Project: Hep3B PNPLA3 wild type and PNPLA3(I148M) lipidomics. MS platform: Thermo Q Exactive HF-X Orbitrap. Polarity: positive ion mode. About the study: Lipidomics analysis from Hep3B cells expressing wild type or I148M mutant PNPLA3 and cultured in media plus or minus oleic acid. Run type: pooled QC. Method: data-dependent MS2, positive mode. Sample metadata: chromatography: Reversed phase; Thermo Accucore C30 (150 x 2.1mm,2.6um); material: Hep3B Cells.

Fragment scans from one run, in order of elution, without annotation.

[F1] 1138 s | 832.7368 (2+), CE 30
m/z	Abund
123.8540	27
158.0314	28
184.0731	42
213.3465	100
213.3590	54
223.7379	26
299.0614	37
355.0687	80
359.0274	28
363.1863	32
617.5535	31
646.5513	31
1329.2123	31
1356.8352	33

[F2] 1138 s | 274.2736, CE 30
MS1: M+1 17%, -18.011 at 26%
m/z	Abund
148.9025	2
199.8666	3
221.1180	2
233.0782	2
274.2734	100

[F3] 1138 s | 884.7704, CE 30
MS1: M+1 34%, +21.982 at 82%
m/z	Abund
81.0699	47
91.0408	50
125.0716	48
153.0620	48
269.7161	58
283.1949	53
302.8018	100
578.7064	56
579.9632	51
616.2795	51
636.1367	52
677.1312	61
701.1656	75
833.0504	51

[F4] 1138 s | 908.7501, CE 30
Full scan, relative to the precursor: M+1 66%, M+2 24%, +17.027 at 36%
m/z	Abund
67.0732	31
141.8721	33
153.9657	31
162.0118	29
171.8279	30
302.7996	100
352.2939	36
453.7745	34
546.5461	36
629.5228	34
662.1656	33
701.5338	46

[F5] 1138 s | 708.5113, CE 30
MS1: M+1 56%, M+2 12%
m/z	Abund
59.0754	20
147.9590	19
174.8452	19
206.9454	20
302.7823	51
302.8024	39
327.1446	19
377.2614	17
439.2037	28
495.2636	100
551.3248	69
667.3116	20

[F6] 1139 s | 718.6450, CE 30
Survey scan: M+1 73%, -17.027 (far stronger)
m/z	Abund
51.9718	19
102.8904	21
192.8558	24
324.2785	26
362.4155	31
372.3232	29
384.3254	100
401.3512	45
424.2391	28

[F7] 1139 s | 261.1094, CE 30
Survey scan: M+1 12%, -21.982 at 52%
m/z	Abund
149.1495	26
151.1274	24
192.8580	20
229.0204	22
261.1089	100

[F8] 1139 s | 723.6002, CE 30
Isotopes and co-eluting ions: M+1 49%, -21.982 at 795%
m/z	Abund
54.9125	4
86.0476	5
101.8580	4
209.9558	5
302.7791	10
302.8000	23
414.6590	5
487.3224	5
495.2650	20
543.0279	5
551.3300	12
716.2815	12
716.3505	8
723.5994	100

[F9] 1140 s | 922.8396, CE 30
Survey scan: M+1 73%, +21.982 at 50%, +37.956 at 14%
m/z	Abund
132.8904	18
184.0732	51
302.7933	100
307.3497	16
415.3743	20
519.8943	18
703.4830	25
703.5452	19
737.4333	16

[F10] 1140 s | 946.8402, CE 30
m/z	Abund
95.0858	33
120.1584	29
122.8724	29
152.0438	29
183.8411	31
189.7964	29
205.8958	30
302.7856	100
302.8082	39
348.3765	33
359.2148	32
400.6966	32
590.1747	34
703.4792	45

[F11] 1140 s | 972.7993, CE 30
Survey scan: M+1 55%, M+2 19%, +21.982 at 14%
m/z	Abund
159.8360	40
244.7563	35
302.7821	100
302.8034	90
404.0536	38
454.9191	36
605.3718	34
704.0167	52
814.8095	39

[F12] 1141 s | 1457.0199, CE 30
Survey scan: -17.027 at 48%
m/z	Abund
302.7833	100
302.8082	29
356.9261	20
521.7083	18
587.5064	22
601.5173	41
714.7890	41
799.5340	22
902.8782	24
988.2222	21
1428.7983	26
